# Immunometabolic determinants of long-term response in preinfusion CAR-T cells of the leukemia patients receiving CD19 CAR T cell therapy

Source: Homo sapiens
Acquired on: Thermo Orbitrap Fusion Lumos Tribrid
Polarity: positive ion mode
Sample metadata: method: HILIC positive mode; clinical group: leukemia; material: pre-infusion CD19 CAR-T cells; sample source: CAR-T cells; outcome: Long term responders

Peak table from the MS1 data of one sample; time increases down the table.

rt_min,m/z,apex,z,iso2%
2.13,115.0865,9.6e5,-,-
2.13,212.1645,3.1e5,-,-
2.13,294.2065,1.2e5,-,-
2.13,186.1489,1.1e5,-,-
2.13,263.0946,1.0e5,-,-
2.14,196.1445,2.3e5,-,-
2.14,127.0753,9.4e4,-,-
2.17,114.0913,8.3e5,-,-
2.17,110.0712,8.0e5,-,-
2.17,112.0869,4.1e5,-,-
2.17,176.0931,1.7e5,-,-
2.17,178.1088,1.4e5,-,-
2.17,177.1134,1.3e5,-,-
2.17,220.1332,1.2e5,-,-
2.17,167.0927,1.2e5,-,-
2.17,192.1245,1.2e5,-,-
2.17,155.0703,9.3e4,-,-
2.19,466.3291,1.4e5,-,-
2.20,169.9860,9.6e4,-,-
2.21,207.1378,9.6e4,-,-
2.22,153.1136,1.5e5,-,-
2.22,165.0771,9.8e4,-,-
2.23,113.1073,8.6e5,-,-
2.23,137.0790,1.6e5,-,-
2.23,211.0107,1.0e5,-,-
2.23,84.0556,1.2e5,-,-
2.23,82.0480,1.1e5,-,-
2.23,175.0978,1.1e5,-,-
2.23,254.1751,1.0e5,-,-
2.23,197.1172,9.8e4,-,-
2.24,138.0913,8.1e5,-,-
2.24,130.0862,3.7e5,-,-
2.24,787.6026,1.4e5,-,-
2.24,289.2568,1.3e5,-,-
2.24,783.5716,1.0e5,-,-
2.24,133.1011,1.0e5,-,-
2.25,140.0818,7.4e5,-,-
2.25,178.2855,4.9e5,-,-
2.25,340.2844,1.1e5,-,-
2.27,230.1752,2.1e5,-,-
2.27,175.1077,1.3e5,-,-
2.28,248.0953,1.0e5,-,-
2.29,304.3001,1.7e5,-,-
2.30,119.0685,1.0e5,-,-
2.30,311.1854,9.4e4,-,-
2.30,123.0803,8.7e5,-,-
2.30,95.0855,2.5e5,-,-
2.30,230.0041,2.0e5,-,-
2.30,234.1489,1.1e5,-,-
2.31,115.0865,1.0e6,-,-
2.31,138.0913,9.4e5,-,-
2.31,222.1489,3.8e5,-,-
2.31,179.1067,1.7e5,-,-
2.31,308.1857,1.3e5,-,-
2.31,113.0457,1.3e5,-,-
2.31,196.9949,1.0e5,-,-
2.31,89.0345,9.3e4,-,-
2.32,142.1227,1.5e5,-,-
2.33,113.1072,8.5e5,-,-
2.34,196.1332,2.5e5,-,-
2.34,178.2839,2.1e5,-,-
2.34,341.1957,9.6e4,-,-
2.35,123.0998,9.2e5,-,-
2.35,153.1023,1.0e5,-,-
2.36,163.0978,6.7e5,-,-
2.36,122.0713,6.7e5,-,-
2.36,140.0818,5.9e5,-,-
2.36,112.0869,4.7e5,-,-
2.36,151.0974,4.4e5,-,-
2.36,149.0823,3.1e5,-,-
2.36,137.0821,2.7e5,-,-
2.36,138.1025,2.5e5,-,-
2.36,178.1088,1.5e5,-,-
2.36,120.0556,1.3e5,-,-
2.37,113.1072,8.1e5,-,-
2.37,288.2534,6.9e5,-,-
2.37,298.0970,6.0e5,1,-
2.37,336.3262,2.1e5,-,-
2.37,316.3211,1.6e5,-,-
2.37,135.0803,1.3e5,-,-
2.37,438.9896,1.2e5,-,-
2.37,180.1384,1.2e5,-,-
2.37,342.3366,1.1e5,-,-
2.37,335.2945,1.0e5,-,-
2.37,676.5465,1.0e5,-,-
2.37,227.1278,1.0e5,-,-
2.37,308.1162,1.0e5,-,-
2.37,410.3742,1.0e5,-,-
2.37,195.1016,9.9e4,-,-
2.37,386.1242,9.6e4,-,-
2.37,184.1333,9.3e4,-,-
2.38,269.0996,2.2e5,-,-
2.38,139.0752,1.9e5,-,-
2.38,191.1544,1.2e5,-,-
2.38,263.0946,1.2e5,-,-
2.38,223.1330,1.2e5,-,-
2.38,214.1226,1.1e5,-,-
2.38,180.9817,1.1e5,-,-
2.39,124.0523,5.3e5,-,-
2.40,114.0913,8.3e5,1,-
